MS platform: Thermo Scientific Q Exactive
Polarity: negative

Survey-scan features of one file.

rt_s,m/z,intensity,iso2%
807,256.996,6.5e4,-
807,115.004,6.2e4,-
809,201.026,5.1e5,14
810,246.981,2.1e5,-
810,223.020,1.9e5,-
812,132.982,2.3e5,-
812,159.894,1.4e5,-
812,242.873,8.6e4,-
812,164.895,8.6e4,-
813,240.871,2.5e5,-
813,162.893,2.2e5,-
813,346.056,1.9e5,-
813,238.870,1.8e5,-
813,237.871,1.6e5,-
813,234.872,1.4e5,-
813,160.893,1.4e5,-
813,161.894,9.8e4,-
813,239.872,8.6e4,-
813,236.871,8.5e4,-
814,171.006,1.3e5,-
814,158.893,8.1e4,-
816,114.934,3.7e5,-
816,156.895,1.3e5,-
817,116.929,7.0e6,-
817,194.906,4.6e6,-
817,117.929,8.0e5,-
817,195.906,7.3e5,2
817,134.895,5.0e5,-
817,99.926,4.2e5,-
817,236.953,3.2e5,-
817,192.911,2.3e5,-
817,118.927,2.1e5,-
817,136.892,1.5e5,-
817,88.988,1.3e5,-
817,196.903,1.2e5,-
817,347.040,9.1e4,-
817,115.921,8.8e4,-
820,196.904,6.4e4,-
823,426.023,6.2e4,-
826,259.023,3.9e5,-
832,141.070,8.0e4,-
839,76.970,3.8e5,-
839,94.951,9.9e4,-
847,174.955,8.5e4,-
855,76.970,4.4e5,-
857,156.999,9.7e4,-
860,94.951,1.0e5,-
861,140.964,7.4e4,-
861,121.014,6.0e4,-
864,95.010,1.0e5,-
876,176.984,1.2e5,-
880,96.976,1.1e5,-
885,94.951,1.1e5,-
885,156.999,1.1e5,-
888,232.979,1.9e5,-
888,95.010,1.1e5,-
888,143.916,6.9e4,-
894,174.955,9.7e4,-
898,232.925,1.5e5,-
898,96.985,6.4e4,-
898,134.973,6.1e4,-
899,172.958,1.5e6,-
899,154.947,8.2e5,-
899,196.994,2.5e5,-
899,173.957,1.6e5,-
899,156.999,1.0e5,-
899,254.961,6.3e4,-
901,106.041,2.7e5,-
902,156.999,1.0e5,-
903,94.951,1.1e5,-
905,95.010,9.8e4,-
906,155.947,8.6e4,-
908,76.970,4.8e5,-
908,95.010,1.1e5,-
911,276.932,7.1e4,-
912,94.951,9.7e4,-
913,336.899,8.1e4,-
916,156.999,9.8e4,-
919,156.999,1.0e5,-
922,143.916,1.1e5,-
923,94.951,1.0e5,-
923,140.964,6.6e4,-
923,156.999,1.0e5,-
925,95.010,9.6e4,-
927,156.999,9.8e4,-
927,105.989,1.1e6,-
930,95.010,9.7e4,-
932,141.070,6.3e4,-
934,146.966,5.6e5,-
934,235.954,1.0e6,-
934,156.999,1.0e5,-
935,94.951,9.0e4,-
935,140.964,6.1e4,-
935,143.991,1.2e5,-
936,278.001,1.9e5,-
938,313.931,2.0e5,-
941,156.999,9.2e4,-
941,94.951,8.7e4,-
941,140.964,6.5e4,-
944,156.999,8.9e4,-
945,237.950,8.8e4,-
946,94.951,7.4e4,-
946,95.010,6.1e4,-
947,95.010,8.3e4,-
947,141.071,6.3e4,-
951,282.958,6.2e4,-
951,314.931,6.3e4,-
951,140.964,6.1e4,-
954,272.883,6.4e5,-
954,273.883,1.2e5,-
954,96.939,9.6e4,-
955,294.994,1.1e5,-
955,161.914,6.8e4,-
956,96.960,3.9e5,-
958,98.972,8.7e4,-
960,505.989,6.3e4,-
961,96.960,4.9e5,-
961,95.010,7.3e4,-
961,78.981,6.6e4,-
963,97.000,2.4e5,-
967,97.000,2.8e5,-
968,99.926,1.8e5,-
968,143.916,1.2e5,-
968,96.960,6.2e5,-
970,97.000,3.0e5,-
970,78.981,9.8e4,-
971,96.960,7.1e5,-
971,96.939,2.5e5,-
974,334.880,1.4e5,-
974,412.883,9.4e4,-
975,156.999,1.0e5,-
977,96.939,3.2e5,-
977,78.936,9.9e4,-
977,94.951,8.3e4,-
979,292.924,1.8e5,-
979,454.839,6.9e4,-
980,97.000,3.2e5,-
982,194.937,7.1e4,-
983,96.960,7.9e5,-
983,78.981,1.0e5,-
984,97.000,2.9e5,-
986,156.999,1.3e5,-
987,78.936,9.6e4,-
988,97.000,3.0e5,-
988,194.901,6.3e4,-
989,95.010,9.1e4,-
989,96.939,3.0e5,-
989,156.998,1.2e5,-
991,97.000,2.9e5,-
991,96.939,3.0e5,-
991,94.951,1.1e5,-
992,174.937,6.7e4,-
993,96.985,6.1e4,-
994,97.000,2.7e5,-
995,96.960,8.8e5,-
997,97.000,2.8e5,-
997,95.010,1.1e5,-
997,78.981,8.8e4,-
1000,96.960,8.6e5,-
1002,96.939,2.6e5,-
1002,78.937,8.6e4,-
1005,96.960,8.7e5,-
1007,95.010,1.2e5,-
1012,97.000,2.5e5,-
1015,96.985,6.5e4,-
1015,96.939,2.0e5,-
1016,78.982,6.9e4,-
1017,96.939,2.5e5,-
1018,94.951,1.3e5,-
1018,96.985,6.8e4,-
1018,97.000,2.3e5,-
1023,78.937,7.5e4,-
1023,140.964,7.3e4,-
1024,95.010,1.2e5,-
1025,94.951,1.2e5,-
1026,96.985,7.2e4,-
1030,94.951,1.3e5,-
1030,140.963,7.9e4,-
1031,196.904,6.1e4,-
1031,76.970,4.5e5,-
1031,156.999,1.7e5,-
1033,96.985,6.2e4,-
1035,96.939,2.5e5,-
1037,156.999,1.7e5,-
1037,96.985,6.4e4,-
1038,76.970,4.9e5,-
1038,97.000,2.5e5,-
1038,95.010,1.3e5,-
1038,78.981,8.0e4,-
1040,96.939,2.5e5,-
1042,97.000,2.7e5,-
1042,95.010,1.3e5,-
1044,96.939,2.6e5,-
1044,97.000,2.0e5,-
1044,78.936,7.7e4,-
1044,140.963,7.1e4,-
1045,78.981,8.7e4,-
1048,94.951,1.3e5,-
1048,78.937,8.4e4,-
1049,78.936,7.5e4,-
